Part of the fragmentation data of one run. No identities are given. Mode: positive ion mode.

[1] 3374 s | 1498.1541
- s, above 50% of base peak: 748.6689 1125.5736 1138.0464 1124.5350 749.7155 750.7335 747.7614 1137.1427
- m, 10-50%: 722.6935 746.7590

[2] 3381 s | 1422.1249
- s, above 50% of base peak: 1359.7639 722.8119
- m, 10-50%: 720.9267 373.8301 1266.6913

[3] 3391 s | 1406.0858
- s, above 50% of base peak: 703.5593 702.5582 704.6537
- m, 10-50%: 364.2555 926.8076 925.8630 365.2479 339.3447 340.3055 562.5652

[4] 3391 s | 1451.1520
- s, above 50% of base peak: 747.6304 748.6647
- m, 10-50%: 746.7549 1382.9025 749.7026 902.7517 930.7765 719.6223 704.6210 732.6230

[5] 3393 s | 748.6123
- s, above 50% of base peak: 184.0202
- m, 10-50%: 184.9920 186.0587

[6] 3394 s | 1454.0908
- s, above 50% of base peak: 753.6746 721.8448 752.5438 748.7869
- m, 10-50%: 734.7812 720.6642 722.9304 747.6725 703.6531 733.8258

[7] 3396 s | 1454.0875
- s, above 50% of base peak: 720.7057 733.6954
- m, 10-50%: 721.6143 752.5442 747.7566 732.5989 735.6253 734.7023 707.6735 706.5891

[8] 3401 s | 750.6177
- s, above 50% of base peak: 184.0732
- m, 10-50%: 186.0776 185.0769
- w, below 10%: 187.0812 164.0084 120.9663

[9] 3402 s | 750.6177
- s, above 50% of base peak: 707.5404 184.0077
- m, 10-50%: 185.0770 185.9769 412.3350 708.5698
- w, below 10%: 627.5807 187.0541 390.3190

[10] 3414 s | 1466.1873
- s, above 50% of base peak: 746.6041 720.6115
- m, 10-50%: 760.6743 734.7145
- w, below 10%: 929.7924 903.6508 1407.1029 747.6578 719.6998 721.7596

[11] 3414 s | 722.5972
- s, above 50% of base peak: 184.0730
- m, 10-50%: 185.0767 186.0773

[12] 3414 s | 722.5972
- s, above 50% of base peak: 184.0404
- m, 10-50%: 185.0187 186.0327

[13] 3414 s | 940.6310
- s, above 50% of base peak: 881.9235 510.5432 609.0250
- m, 10-50%: 932.2646 610.8719 308.2006

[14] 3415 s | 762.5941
- s, above 50% of base peak: 183.9947
- m, 10-50%: 184.9817 197.9613 600.8621 185.9745 730.8347 720.1711 266.2456 292.2048
- w, below 10%: 664.3938

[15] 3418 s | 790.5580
- s, above 50% of base peak: 790.5653 747.5477
- m, 10-50%: 667.5164 343.2411 184.1594 692.6736 526.2545 452.2147
- w, below 10%: 603.5736 402.0704

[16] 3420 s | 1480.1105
- s, above 50% of base peak: 747.5983 735.6467 746.6307 734.5857
- m, 10-50%: 753.6132 761.7854 720.6354 748.7086 721.5671 749.6422

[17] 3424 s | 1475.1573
- s, above 50% of base peak: 747.6473 772.7350
- m, 10-50%: 746.7378 773.7075 955.6665 785.7106
- w, below 10%: 769.8845 1395.9197 611.5718 704.3838

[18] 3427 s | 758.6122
- s, above 50% of base peak: 184.0569 294.2842
- m, 10-50%: 635.7118 504.3816 696.5981 638.6360 551.8188 297.2687 699.6573 603.2529

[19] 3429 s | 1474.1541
- s, above 50% of base peak: 746.7338 772.7068
- m, 10-50%: 721.7843 581.6995 995.0488 579.5824 722.7287 753.9293 361.3225 580.6426

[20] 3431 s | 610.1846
- s, above 50% of base peak: 355.0699
- m, 10-50%: 221.0843 285.0095 299.0614 149.0448 281.0509 400.9845 239.0948
- w, below 10%: 415.0364 418.9949

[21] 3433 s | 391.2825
- s, above 50% of base peak: 294.3155 149.0232 391.2801
- m, 10-50%: 293.3031
- w, below 10%: 167.0337

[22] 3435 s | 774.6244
- s, above 50% of base peak: 183.9625 731.5403
- m, 10-50%: 184.9891 633.5922 185.9759
- w, below 10%: 414.3554 651.6022 481.3258

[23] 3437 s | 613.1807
- s, above 50% of base peak: 357.0686 358.0686 356.0716
- m, 10-50%: 355.0710 221.0847 149.0451 287.0075 285.0103 286.0106 222.0852

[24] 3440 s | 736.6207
- s, above 50% of base peak: 557.6169 184.0212 556.5991
- m, 10-50%: 539.6369 555.5584 612.6594 590.6177 185.0612
- w, below 10%: 538.6660 186.0489

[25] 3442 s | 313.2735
- s, above 50% of base peak: 239.1308 257.2606
- m, 10-50%: 95.0410 109.0382 83.1050 221.1758 165.1077 81.0942
- w, below 10%: 137.1208 123.1624

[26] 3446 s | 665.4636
- s, above 50% of base peak: 609.4998
- m, 10-50%: 608.7944 343.2003 553.4288
- w, below 10%: 621.7462 370.2758 660.2534 603.5461 249.2357

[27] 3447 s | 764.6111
- s, above 50% of base peak: 184.0584
- m, 10-50%: 584.5955 602.6705 185.0952 586.6722 264.1992 186.0763 641.6172 666.6371 747.2300

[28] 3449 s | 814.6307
- s, above 50% of base peak: 184.0275
- m, 10-50%: 814.6423 755.7743 805.2288 210.0038 522.5473
- w, below 10%: 662.6121 796.9504 185.2173

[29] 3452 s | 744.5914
- s, above 50% of base peak: 183.9867
- m, 10-50%: 684.6566
- w, below 10%: 327.3474 714.2723 505.4816 261.2349

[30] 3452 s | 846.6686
- s, above 50% of base peak: 705.5953 787.6678
- m, 10-50%: 184.1429
- w, below 10%: 661.6960 786.5398 663.5972

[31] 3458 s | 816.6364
- s, above 50% of base peak: 183.9560
- m, 10-50%: 184.9808 631.6831 757.5492
- w, below 10%: 186.0060

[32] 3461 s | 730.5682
- s, above 50% of base peak: 184.0731
- m, 10-50%: 589.5558 338.2768 337.2728 339.2823 366.3081 340.2926 367.3118
- w, below 10%: 365.3025 341.2954

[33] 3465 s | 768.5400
- s, above 50% of base peak: 709.5743 725.6101
- m, 10-50%: 627.6571
- w, below 10%: 184.1197 163.9763

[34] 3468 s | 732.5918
- s, above 50% of base peak: 184.0662 609.6852
- m, 10-50%: 702.3922 587.5959 613.6682
- w, below 10%: 478.2843 184.9731 279.2670 268.2188

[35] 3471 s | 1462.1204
- s, above 50% of base peak: 184.0730
- m, 10-50%: 605.5466 1297.8871
- w, below 10%: 1263.1019 1263.8779 718.6077 312.8531 1192.0363 439.8579 830.3630

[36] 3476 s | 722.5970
- s, above 50% of base peak: 184.0730
- m, 10-50%: 185.0767 186.0774

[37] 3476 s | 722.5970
- s, above 50% of base peak: 599.6782 184.0430 679.7323 665.7139 576.6222 648.3854 678.9288
- m, 10-50%: 598.5354 575.5743 630.2156

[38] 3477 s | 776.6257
- s, above 50% of base peak: 184.0730
- m, 10-50%: 185.0766 186.0773
- w, below 10%: 164.0082 120.9661 187.0815

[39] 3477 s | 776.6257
- s, above 50% of base peak: 733.5728
- m, 10-50%: 183.9892 392.4324 591.6509 635.6271 758.8370 385.3918
- w, below 10%: 186.1192 652.7543 185.0668

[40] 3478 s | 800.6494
- s, above 50% of base peak: 757.7046 184.0928
- m, 10-50%: 490.3897 684.5459 186.0631 536.3610 783.2924 787.1478 677.7982 414.3224

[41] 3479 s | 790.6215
- s, above 50% of base peak: 184.0189
- m, 10-50%: 184.9909 185.9746 605.6264

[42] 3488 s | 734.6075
- s, above 50% of base peak: 183.9660
- m, 10-50%: 611.6337 589.5571 185.0593
- w, below 10%: 448.3492

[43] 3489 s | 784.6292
- s, above 50% of base peak: 725.5024 184.0486
- m, 10-50%: 601.8069 686.6195 457.2781 520.4344
- w, below 10%: 724.5302 741.6735 500.1481 446.4986

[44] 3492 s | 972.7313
- s, above 50% of base peak: 262.2523 263.2560
- m, 10-50%: 264.2697 184.0727 630.6071 250.2514
- w, below 10%: 251.2544 756.5222 321.8735 341.8981

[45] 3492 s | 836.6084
- s, above 50% of base peak: 146.9816 184.0729
- m, 10-50%: 631.5651 653.5453
- w, below 10%: 95.0856 109.1012 467.2523

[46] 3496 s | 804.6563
- s, above 50% of base peak: 184.0731
- m, 10-50%: 387.2893 413.3051
- w, below 10%: 185.0765 418.3083 119.0855

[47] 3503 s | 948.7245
- s, above 50% of base peak: 930.7637
- m, 10-50%: 706.7189 860.7410 806.9912
- w, below 10%: 932.0126 912.1803 739.0356 688.4249 543.2207 624.8479

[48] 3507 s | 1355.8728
- s, above 50% of base peak: 1339.5391 887.8351 794.6990 1337.9197 772.7823 1219.5780 653.7811 1309.5243 810.6187
- m, 10-50%: 1308.2083

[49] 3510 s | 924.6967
- s, above 50% of base peak: 864.6117 906.6740
- m, 10-50%: 865.6223 532.4548 492.4058 827.0342 861.8638 283.3514 362.4263 842.5159

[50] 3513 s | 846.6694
- s, above 50% of base peak: 787.5778 846.6715 663.7126
- m, 10-50%: 464.5250 786.8420 639.9000 661.6463 504.4440 813.7500 705.7454

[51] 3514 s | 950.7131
- s, above 50% of base peak: 768.7998 827.6602 933.0026
- m, 10-50%: 890.7533 923.5428 932.3688 934.6138 805.8208 914.9780 878.5767

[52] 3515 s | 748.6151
- s, above 50% of base peak: 184.0246
- m, 10-50%: 185.1230 186.1283

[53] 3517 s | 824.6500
- s, above 50% of base peak: 184.0597
- m, 10-50%: 765.6266 683.7072 184.9763
- w, below 10%: 186.0129 641.6504 499.4409 737.6195

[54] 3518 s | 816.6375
- s, above 50% of base peak: 184.0166
- m, 10-50%: 185.0057 757.5417 186.0411

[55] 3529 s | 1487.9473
- s, above 50% of base peak: 744.6373 768.7039 742.6889
- m, 10-50%: 796.7848 770.6342 758.6337 718.5027 746.6724 1429.0610 1470.3893

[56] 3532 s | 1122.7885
- s, above 50% of base peak: 1104.7634 530.5619
- m, 10-50%: 747.6519 1060.7615 547.2566 995.7952 795.5753 1063.5453 1086.4845 690.5989

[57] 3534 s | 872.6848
- s, above 50% of base peak: 813.6781
- m, 10-50%: 464.4424 687.6531 812.6829 184.1132 731.7937 689.5752 829.6577 490.5315 563.7279

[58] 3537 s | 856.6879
- s, above 50% of base peak: 184.1019 592.8369 797.5209 673.5787 520.6118 393.1176 822.7469
- m, 10-50%: 464.3830 478.3938 838.7242

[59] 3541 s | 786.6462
- s, above 50% of base peak: 184.0100
- m, 10-50%: 322.4007
- w, below 10%: 606.6247 624.6635 623.7997

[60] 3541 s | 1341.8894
- s, above 50% of base peak: 1323.9730
- m, 10-50%: 637.5250 1180.1439 634.3655 760.7872 1324.9960 1322.1191 796.8613 902.1140 731.8546

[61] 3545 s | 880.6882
- s, above 50% of base peak: 821.4354 695.5533
- m, 10-50%: 597.3124 863.1718 782.5961 866.4529 830.6948 570.3395 697.5657 836.6108

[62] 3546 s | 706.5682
- s, above 50% of base peak: 583.6433 609.9379 663.7411 651.6268
- m, 10-50%: 687.4497 576.5242 393.2043 387.2215 392.4123 696.3011

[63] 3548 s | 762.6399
- s, above 50% of base peak: 184.0278
- m, 10-50%: 185.0428 294.2637
- w, below 10%: 638.6678 185.9619

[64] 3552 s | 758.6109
- s, above 50% of base peak: 184.0925
- m, 10-50%: 504.5105
- w, below 10%: 635.5871 739.9501

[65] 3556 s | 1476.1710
- s, above 50% of base peak: 605.6270 746.5853
- m, 10-50%: 730.6287 997.0034
- w, below 10%: 716.7674 968.7061 772.7308 786.7118 760.6135 1457.6923

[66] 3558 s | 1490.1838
- s, above 50% of base peak: 760.7117 619.6697 746.6437
- m, 10-50%: 744.7028 772.6685 730.6674 718.6036
- w, below 10%: 786.7017 758.7476 1431.2261

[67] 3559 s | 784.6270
- s, above 50% of base peak: 604.7664 184.0601 725.6959 622.6516
- m, 10-50%: 621.7411 603.7383 520.4781 459.3947 602.7360
- w, below 10%: 606.6785

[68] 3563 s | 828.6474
- s, above 50% of base peak: 183.9538
- m, 10-50%: 810.7915
- w, below 10%: 785.7163 769.6793 798.5507 564.4407 801.8525 786.9503

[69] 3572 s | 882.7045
- s, above 50% of base peak: 478.4766 822.6498 183.9982
- m, 10-50%: 823.6224 464.4904 865.2141 795.6940 577.6216 306.0324 490.3931

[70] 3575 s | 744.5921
- s, above 50% of base peak: 184.0933
- m, 10-50%: 504.3966 726.7732
- w, below 10%: 729.1539 689.2644 722.1674 474.7812

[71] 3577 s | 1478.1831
- s, above 50% of base peak: 706.6826 772.6838 746.7205 774.7571 760.5153
- m, 10-50%: 734.5913 605.7007 758.6632 1419.2485 748.7137

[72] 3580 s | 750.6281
- s, above 50% of base peak: 183.9431
- m, 10-50%: 184.9640
- w, below 10%: 626.7292 604.6432 745.1112 734.1107

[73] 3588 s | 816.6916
- s, above 50% of base peak: 184.0731
- m, 10-50%: 185.0767 186.0774

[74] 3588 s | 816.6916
- s, above 50% of base peak: 184.0187
- m, 10-50%: 185.0211 798.7357 186.0358 757.4707

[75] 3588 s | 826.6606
- s, above 50% of base peak: 183.9941
- m, 10-50%: 184.9981 641.7257 767.5587 817.4478
- w, below 10%: 796.8854 186.1379 818.3206 685.6337

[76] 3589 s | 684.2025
- s, above 50% of base peak: 359.0285 341.0180 355.0703
- m, 10-50%: 221.0844 149.0449 225.0428 429.0888 285.0097 239.0950 299.0617

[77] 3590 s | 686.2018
- s, above 50% of base peak: 361.0259 359.0281 343.0155 341.0172 357.0677 149.0447 355.0696 221.0842 431.0862 360.0284

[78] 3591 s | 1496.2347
- s, above 50% of base peak: 748.6605
- m, 10-50%: 762.6788 749.6699
- w, below 10%: 747.6907 931.7296 746.6656

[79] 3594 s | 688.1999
- s, above 50% of base peak: 361.0259 343.0155 357.0677 149.0447
- m, 10-50%: 363.0245 362.0262 360.0290 221.0843 223.0804 359.0315

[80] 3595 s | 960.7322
- s, above 50% of base peak: 818.6844 777.8173 836.5575 916.6830 464.7208
- m, 10-50%: 806.9006 900.7307 943.4243 942.5676 808.9235

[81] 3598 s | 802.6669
- s, above 50% of base peak: 184.0196
- m, 10-50%: 759.6403 185.1147
- w, below 10%: 186.1030

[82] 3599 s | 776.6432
- s, above 50% of base peak: 184.0375
- m, 10-50%: 185.0551 186.0553

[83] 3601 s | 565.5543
- s, above 50% of base peak: 309.2405
- m, 10-50%: 291.3532 297.3572 253.2926 239.2920 197.2361 127.1612 263.3058
- w, below 10%: 221.2542 169.0207

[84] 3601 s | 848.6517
- s, above 50% of base peak: 184.0220
- m, 10-50%: 789.5841
- w, below 10%: 641.6118 665.6407

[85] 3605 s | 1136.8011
- s, above 50% of base peak: 1118.7731 902.8313 953.9813 265.2397 794.6917 974.8522 973.9004
- m, 10-50%: 1078.8962 478.3796 650.7307

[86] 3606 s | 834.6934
- s, above 50% of base peak: 776.6926 651.6962
- m, 10-50%: 775.6035 652.7202 804.6919 747.4794
- w, below 10%: 816.7249 796.5719 711.6702 774.4237

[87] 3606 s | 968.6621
- s, above 50% of base peak: 626.7773 950.5129 644.6777
- m, 10-50%: 864.7897 264.1415 939.3177 704.7987 929.1724 619.6755 782.4556

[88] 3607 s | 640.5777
- s, above 50% of base peak: 640.5863 622.7242
- m, 10-50%: 312.3831 283.2974 264.2403
- w, below 10%: 311.2395 457.4949 542.4703 586.6303 370.3286

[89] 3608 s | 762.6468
- s, above 50% of base peak: 762.6559
- m, 10-50%: 184.0194 638.5645
- w, below 10%: 706.6152 616.6859 476.4921 448.4404 185.1940 639.6038 175.1059

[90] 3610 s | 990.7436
- s, above 50% of base peak: 972.6857 971.8262 934.6331
- m, 10-50%: 425.1764 400.1876 661.1467 773.5851 390.0682 700.6801 876.5741

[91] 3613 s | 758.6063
- s, above 50% of base peak: 184.0271
- m, 10-50%: 635.6081 365.4380 589.8765
- w, below 10%: 490.3831 661.8546 613.9341 391.2518 364.2819

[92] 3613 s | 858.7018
- s, above 50% of base peak: 799.6240 184.0150
- m, 10-50%: 854.4130 673.7133 650.7449 565.5449 798.8407 796.4690 815.5173 821.2686

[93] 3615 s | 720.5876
- s, above 50% of base peak: 183.9962

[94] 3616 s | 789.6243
- s, above 50% of base peak: 184.0404
- m, 10-50%: 185.0692
- w, below 10%: 730.7632 671.9502 185.9988 348.2798

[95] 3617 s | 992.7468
- s, above 50% of base peak: 934.6460 809.7014 389.0062
- m, 10-50%: 933.6849 666.5477 974.0140 515.3405 736.5990 683.7817 547.4532

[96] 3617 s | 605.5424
- s, above 50% of base peak: 265.1867
- m, 10-50%: 267.2137 531.7432 247.2276 266.1228 321.3109 587.5580 151.0728 325.3970 341.3404

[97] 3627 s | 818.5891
- s, above 50% of base peak: 633.6061 759.5240
- m, 10-50%: 184.0237
- w, below 10%: 695.5131 800.6584 638.6501 677.6918 775.5154 720.6251

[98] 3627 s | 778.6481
- s, above 50% of base peak: 184.0731
- m, 10-50%: 186.0774 185.0767 164.0082 120.9662 735.5292 637.5518 654.6079
- w, below 10%: 187.0810 615.5709

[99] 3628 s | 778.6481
- s, above 50% of base peak: 735.5439
- m, 10-50%: 183.9930 654.5120 184.9985 186.0110
- w, below 10%: 392.3130 442.3705 637.6945 760.6705 655.8984

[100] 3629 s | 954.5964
- s, above 50% of base peak: 630.6917 612.7344
- m, 10-50%: 792.6753 614.7554 912.7565 654.5240 827.5564 797.8342 774.9252 772.7319

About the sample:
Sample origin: Homo sapiens
MS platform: LTQ Orbitrap Velos
Preparation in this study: MPLEx chloroform/methanol extraction of cell monolayers; lipid (organic) phase analysed by LC-MS/MS on an LTQ Orbitrap Velos, positive mode, C18 (HSST3) column.
Strain: Calu-3
Time: 12 h
Extract: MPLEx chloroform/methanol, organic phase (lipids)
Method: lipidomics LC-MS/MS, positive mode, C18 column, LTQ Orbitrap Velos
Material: cultured lung cells, lipid extract
Treatment: pandemic H1N1 influenza virus (Cal04)
Study: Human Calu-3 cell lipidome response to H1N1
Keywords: omics, lipidomics, H7N9
